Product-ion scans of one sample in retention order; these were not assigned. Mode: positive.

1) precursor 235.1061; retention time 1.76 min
      mass          I
=====================
   235.105        999
   151.038        462
   111.053        158
   131.974         16

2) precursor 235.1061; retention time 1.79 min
      mass          I
=====================
   235.105        999
   151.038        474
   111.053        195
   131.974         16

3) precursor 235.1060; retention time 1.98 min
      mass          I
=====================
   235.106        999
   151.039        453
   111.053        156
   229.929         18
   131.974         16

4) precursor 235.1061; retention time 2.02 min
      mass          I
=====================
   235.106        999
   151.039        461
   111.053        169
   131.974         16

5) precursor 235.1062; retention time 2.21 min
      mass          I
=====================
   235.106        999
   151.039        467
   111.053        155
   229.927         19

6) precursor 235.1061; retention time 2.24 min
      mass          I
=====================
   235.106        999
   151.039        467
   111.053        190
   207.054         15

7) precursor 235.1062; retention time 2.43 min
      mass          I
=====================
   235.105        999
   151.039        472
   111.053        172

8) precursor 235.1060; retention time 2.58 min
      mass          I
=====================
   235.106        999
   151.039        461
   111.053        170

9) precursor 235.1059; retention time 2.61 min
      mass          I
=====================
   235.106        999
   151.039        459
   111.053        162
   131.974         17

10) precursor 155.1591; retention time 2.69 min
      mass          I
=====================
   155.159        999
   121.098        747
    92.060        277
    91.054        152
   131.974         27

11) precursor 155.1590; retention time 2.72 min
      mass          I
=====================
   155.159        999
   121.098        735
    92.060        279
    91.054        157

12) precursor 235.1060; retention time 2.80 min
      mass          I
=====================
   235.106        999
   151.039        460
   111.053        153

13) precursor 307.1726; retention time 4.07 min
      mass          I
=====================
   185.136        999
   307.173        765
   186.139         82

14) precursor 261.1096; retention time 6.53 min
      mass          I
=====================
   261.108        999
   134.957         35

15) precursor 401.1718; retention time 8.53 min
      mass          I
=====================
   345.109        999
   289.046        245
   327.099        184
   231.078        128
   227.046         69
   323.306         40
   175.016         40
   234.823         39
    56.027         38
   106.131         38
   120.130         38
   163.021         35
    98.021         34
   259.881         34
   126.874         33
   119.024         32
   157.825         31

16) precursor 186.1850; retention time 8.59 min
      mass          I
=====================
   186.185        999
   156.056        110
   128.011         36
    88.075         28
   166.041         26
   150.046         24
   125.100         23
    62.949         22
   116.107         22
   115.941         21
    62.931         21
   175.865         21

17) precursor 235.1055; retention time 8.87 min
      mass          I
=====================
   235.106        999
   151.039        555
   111.053        216
   152.042         25

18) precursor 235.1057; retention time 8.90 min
      mass          I
=====================
   235.106        999
   151.039        435
   111.053        175

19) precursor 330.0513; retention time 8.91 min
      mass          I
=====================
   325.046        999
   307.035        520
   330.051        122
   289.023         39
   252.050         33

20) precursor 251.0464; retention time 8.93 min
      mass          I
=====================
   251.046        999
   153.070         46
   219.138         31
   233.036         31
   233.191         30
   196.008         25
   217.165         19
   164.103         17
    78.915         16
   220.954         15
   192.945         14

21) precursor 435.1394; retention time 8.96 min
      mass          I
=====================
   412.123        999
   430.134        955
   407.118        574
   389.107        142
   435.140        134
   394.111        124
   369.081         42
   257.062         39
   243.046         36
   375.249         36

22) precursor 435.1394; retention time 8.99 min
      mass          I
=====================
   412.123        999
   430.134        869
   407.118        786
   389.107        174
   435.140        142
   394.111        119
   369.080         42

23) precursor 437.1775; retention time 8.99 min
      mass          I
=====================
   432.133        999
   414.122        350
   233.083        285
   334.166        264
   409.117        198
   246.091        128
   232.076        126
   191.036         59
   396.111         57
   352.177         51
   247.098         50
   274.122         46
   219.067         43
   313.038         41
   207.031         36
   391.106         34
   273.115         33
   311.150         31

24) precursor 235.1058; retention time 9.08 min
      mass          I
=====================
   235.105        999
   151.039        447
   111.053        157

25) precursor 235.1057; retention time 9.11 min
      mass          I
=====================
   235.106        999
   151.039        439
   111.053        161

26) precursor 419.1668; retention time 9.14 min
      mass          I
=====================
   361.233        999
   401.265        427
   359.219        403
   247.166        315
   331.260        271
   200.050        199
   363.363        188
   123.080        181
   217.124        180
   127.103        179
   384.172        177
   249.877        172
   217.142        165
   230.079        165
   210.848        163
   124.956        160
   187.026        158
   361.680        158

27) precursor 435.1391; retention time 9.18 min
      mass          I
=====================
   407.118        999
   375.249        385
   412.123        251
   389.107        217
   430.135        192
   377.233        130
   369.080        129
   287.234        120
   357.238         94
   277.177         84
   361.235         74
   319.186         64
   377.269         64
   263.163         54
   373.308         38
   347.290         38
    80.952         37
   319.219         36

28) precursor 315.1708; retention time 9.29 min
      mass          I
=====================
   315.171        999
   170.086        892
   154.108        480
   171.089         73
   114.961         49
   153.102         47
   186.165         38
   155.112         37

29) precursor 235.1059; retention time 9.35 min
      mass          I
=====================
   235.106        999
   151.039        440
   111.053        152

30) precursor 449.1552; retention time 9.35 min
      mass          I
=====================
   421.134        999
   426.139        639
   444.149        607
   389.266        364
   403.122        313
   383.098        240
   365.085         95
   391.281         86
   123.041         76
   408.130         73
   193.082         66
   387.323         63
   389.227         50
   235.130         48
   202.232         44
   381.081         42
   317.206         41
   345.867         41

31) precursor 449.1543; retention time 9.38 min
      mass          I
=====================
   421.134        999
   444.150        381
   426.136        339
   389.267        338
   383.097        251
   403.122        226
   123.042         75
   387.323         68
   291.230         62
   431.277         60
   389.227         60
   193.083         59
   322.721         41
   408.126         39
   199.058         38
   237.151         37
   237.111         36
    88.945         36

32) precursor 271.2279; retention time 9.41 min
      mass          I
=====================
   243.174        999
   240.231        882
   147.080        725
   173.918        557
   262.178        479
    76.956        445

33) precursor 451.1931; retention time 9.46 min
      mass          I
=====================
   446.149        999
   428.138        304
   246.091        293
   423.133        288
   247.099        241
   233.083        188
   348.182        186
   232.075        129
   260.106        109
   288.138         93
   205.051         69
   410.128         63
   191.036         54
   367.087         53
   327.055         52
   313.039         49
   287.130         46
   245.084         43

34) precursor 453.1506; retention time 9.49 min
      mass          I
=====================
   448.145        999
   425.130        452
   248.086        376
   235.078        372
   234.070        337
   430.134        224
   341.049        169
   249.094        135
   355.065        132
   290.133        123
   327.035        122
   313.018        122
   220.054        112
   369.079        112
   233.026        107
   315.035        100
   221.061         93
   289.086         91

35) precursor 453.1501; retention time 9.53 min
      mass          I
=====================
   425.129        999
   234.070        747
   448.144        720
   355.065        539
   221.062        389
   313.019        388
   220.054        332
   301.019        262
   369.081        250
   290.134        200
   443.140        176
   248.087        168
   289.124        164
   430.133        163
   315.034        158
   373.075        136
   235.079        136
   341.050        120

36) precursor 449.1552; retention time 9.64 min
      mass          I
=====================
   421.133        999
   403.123        302
   383.097        130
   426.139        112
   444.151        102
   312.946         38
   385.112         38
   367.097         38

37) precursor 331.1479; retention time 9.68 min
      mass          I
=====================
   331.148        999
   202.142        644
   164.001        548
   179.053        406
   186.165        387
   170.085        339
   154.108        275
   145.990        156
   234.114         99
   114.961         30
   153.102         21
   130.938         20

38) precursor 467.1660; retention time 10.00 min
      mass          I
=====================
   462.161        999
   262.102        378
   249.094        247
   439.146        243
   263.110        215
   444.151        202
   248.086        170
   304.148        133
   276.118        116
   364.194         95
   207.048         82
   193.031         75
   383.098         71
   467.165         68
   343.066         63
   260.107         59
   341.049         58
   303.000         58

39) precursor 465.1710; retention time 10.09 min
      mass          I
=====================
   437.149        999
   232.075        592
   246.091        375
   218.060        339
   460.166        336
   311.024        312
   325.039        234
   381.102        227
   299.024        204
   313.039        187
   302.153        163
   455.160        157
   339.054        155
   353.071        154
   219.067        141
   233.083        140
   442.153        139
   260.106        137

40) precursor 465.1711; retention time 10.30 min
      mass          I
=====================
   437.149        999
   218.060        486
   297.008        400
   381.102        274
   204.044        266
   311.023        245
   285.008        242
   299.023        236
   325.040        235
   353.071        202
   339.055        174
   455.160        167
   395.100        133
   301.146        133
   419.139        121
   447.232        118
   460.165        116
   273.115        104

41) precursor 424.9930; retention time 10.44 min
      mass          I
=====================
   424.992        999
   315.073         20
   127.099         19
   266.219         18
   123.840         17
   249.821         17
   159.905         16
    75.967         15
   305.103         14
   206.178         14

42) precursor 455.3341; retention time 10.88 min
      mass          I
=====================
   455.331        999
   315.154        108
    95.085         70
   256.287         55
   329.136         52
   143.071         44
    81.070         42
   430.076         41
    83.085         39
   269.029         39
   385.012         39
   109.101         39
   201.163         38
   408.685         37
    71.085         37
    90.925         36
   127.056         35
   222.849         35

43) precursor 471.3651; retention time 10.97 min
      mass          I
=====================
   471.369        999
   172.115        181
   171.014         71
   286.035         69
   239.114         65
   116.053         64
    73.031         33
   357.324         32
   233.093         32
   190.066         31
   120.966         29
   183.134         29
   318.769         28
   114.143         27
   299.917         27
   102.123         26
   295.132         25
    74.996         24

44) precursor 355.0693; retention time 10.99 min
      mass          I
=====================
    91.057        999
   355.070        767
   285.009        682
   303.020        450
   268.978        286
   286.988        240
   114.073        103
    73.046         80
   304.998         52
   109.068         43
    93.036         30

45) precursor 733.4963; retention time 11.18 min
      mass          I
=====================
    69.045        999
    70.049        153
   133.086         69
   497.273         57
   331.230         42
   141.852         41
   475.414         40
   673.502         39
   487.680         38
   454.228         38
   240.741         37
   376.316         37
   657.800         37
   444.843         35
   210.100         35
   152.846         35
    57.989         30

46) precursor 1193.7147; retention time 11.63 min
      mass          I
=====================
  1193.714        999
   681.375        157
   313.238        156
   481.273        124
   201.112        113
   535.319         96
   735.416         89
   578.097         83
   682.389         73
  1156.599         67
    56.914         55
   187.963         53
   250.149         51
   248.728         50
   225.189         50
   284.158         49
   300.276         48
   106.927         48

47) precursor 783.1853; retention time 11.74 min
      mass          I
=====================
   783.184        999
   781.182         14
   767.152          7
   371.967          6

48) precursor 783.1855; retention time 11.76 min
      mass          I
=====================
   783.184        999
   204.907         14
   378.125         14
   182.836         13
    78.033         13
   369.010         12
   603.710         12
   295.253         12
   642.684         12
   403.433         12
   259.983         12
   138.123         11
   137.111         11
   110.078         11
   486.517         11
   751.821         11
   170.801         11
   135.102         11

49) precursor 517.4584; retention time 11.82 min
      mass          I
=====================
   517.457        999
   459.416        438

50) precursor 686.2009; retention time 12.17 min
      mass          I
=====================
   361.026        999
   359.028        904
   239.095        517
   360.028        509
    91.057        427
   167.055        368
   357.068        312
   225.043        277
   299.061        257
   355.069        241
   241.092        185
   356.070        161
   240.095        160
   301.059        139
   431.087        135
   227.040        107
   300.062        102
   149.045        102

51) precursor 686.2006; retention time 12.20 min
      mass          I
=====================
   361.025        999
   359.027        907
   360.028        505
    91.057        442
   239.095        438
   167.055        310
   357.067        294
   355.070        276
   299.061        265
   225.043        259
   241.092        159
   356.069        158
   431.085        132
   301.058        131
   240.095        125
   285.008        104
   227.040        103
   149.044         96

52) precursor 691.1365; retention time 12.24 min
      mass          I
=====================
   691.135        999
   350.258         71
   442.273         68
   199.102         68
   444.194         62
   185.078         60
   122.963         60
   218.119         60
   144.906         56
   143.137         56
    99.879         55
    51.911         50

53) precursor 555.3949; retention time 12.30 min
      mass          I
=====================
   315.177        999
   314.183        574
   313.180        340
   555.388        205
   263.198         74

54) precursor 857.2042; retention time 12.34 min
      mass          I
=====================
   857.204        999
   204.123         10
   171.825          8
   745.263          7
   191.918          6
   435.392          6
   409.251          6
   188.085          6
   123.993          6
   282.212          6
    99.881          6
   274.922          6

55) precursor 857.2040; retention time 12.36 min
      mass          I
=====================
   857.204        999
   721.443         20
   176.057         19
   536.801         18
   104.918         17
   762.332         17
   120.976         17
   518.750         16
   808.677         16
   284.132         16
    76.109         16
   180.142         16
    66.987         15
   111.055         15
    59.077         13

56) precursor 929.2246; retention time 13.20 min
      mass          I
=====================
   929.223        999
   908.382         47
   293.871         32
   228.221         31
   318.292         29
   491.749         29
   356.767         28
   204.188         28
   151.075         28
   387.268         28
   595.674         27
   149.956         27
   197.147         27
   173.028         27
   396.179         27
   238.996         25

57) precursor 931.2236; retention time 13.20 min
      mass          I
=====================
   931.222        999
   929.660         33
    62.982         13
   311.294         13
   915.193         13
   393.259         13
   240.742         13
   509.712         12
   919.830         12
   414.032         12
   327.187         12
   254.280         11
    67.922         11
   165.956         11
   234.219         11
   553.024         11
   653.320         11
   405.428         11

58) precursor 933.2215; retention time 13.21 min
      mass          I
=====================
   933.220        999
   394.947         29
   254.863         27
    62.095         25
   652.465         25
    69.973         25
   219.231         24
   101.859         24
   638.605         23
   152.977         22
   683.608         22
   292.039         22

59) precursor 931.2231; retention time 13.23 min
      mass          I
=====================
   931.222        999
   929.222         67
   929.673         37
   311.293         16
   838.296         13
   803.049          9
   584.770          9
   346.416          9
   397.792          8
   283.261          8
   398.920          8
    58.065          8
   242.963          8
   619.538          8
   439.078          8
   330.690          8
   374.340          8
   702.233          8

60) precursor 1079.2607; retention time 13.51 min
      mass          I
=====================
  1079.260        999
   744.721         70
   529.500         67
   837.732         66
   834.203         64
    76.984         62
   107.907         62
   131.058         62
   518.812         61
   403.361         60
    69.942         58
   183.926         57
    56.086         57
   145.897         56
   270.113         56
   147.872         56
   197.137         56
    67.913         53

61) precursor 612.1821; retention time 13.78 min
      mass          I
=====================
   357.067        999
   355.070        575
   239.095        559
    91.057        424
   356.070        401
   299.061        387
   301.059        319
   167.055        292
   241.092        250
   420.993        190
   285.009        188
   375.078        187
   240.095        182
   300.062        172
   303.020        138
   287.010        136
   373.079        117
   417.034         95

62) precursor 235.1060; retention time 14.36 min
      mass          I
=====================
   235.106        999
   151.039        498
   111.053        170
   131.974         26

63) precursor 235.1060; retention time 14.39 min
      mass          I
=====================
   235.106        999
   151.039        458
   111.053        157
   131.974         26
   113.964         15
   211.928         15

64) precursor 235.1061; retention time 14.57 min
      mass          I
=====================
   235.106        999
   151.039        453
   111.053        159
   131.974         22

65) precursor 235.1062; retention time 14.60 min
      mass          I
=====================
   235.106        999
   151.039        452
   111.053        161
   131.974         15
   229.927         15

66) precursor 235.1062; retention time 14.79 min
      mass          I
=====================
   235.106        999
   151.039        468
   111.053        179
   131.974         19

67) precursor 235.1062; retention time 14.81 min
      mass          I
=====================
   235.106        999
   151.039        448
   111.053        148
   131.975         17

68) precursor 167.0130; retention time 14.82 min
      mass          I
=====================
   143.966        999
   142.966        558
   149.095        403
    57.056        393
    96.076        356
    51.917        337
   116.063        336
    59.948        317
    52.969        262

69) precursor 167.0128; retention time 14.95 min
      mass          I
=====================
   143.966        999
   149.095        357
   142.967        351
   125.841        335
    95.857        317
    82.056        314
   140.028        304
    60.090        300
    60.072        293
    82.880        290
    75.078        282

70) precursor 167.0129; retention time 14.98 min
      mass          I
=====================
   143.967        999
   165.069        780
   101.083        607
   139.818        600
   121.064        512
    84.889        474
   149.095        428

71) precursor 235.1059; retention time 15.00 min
      mass          I
=====================
   235.106        999
   151.039        450
   111.053        158

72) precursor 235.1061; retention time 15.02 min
      mass          I
=====================
   235.105        999
   151.039        502
   111.053        160

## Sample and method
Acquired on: LTQ Orbitrap Elite
Sample: run type: blank
Data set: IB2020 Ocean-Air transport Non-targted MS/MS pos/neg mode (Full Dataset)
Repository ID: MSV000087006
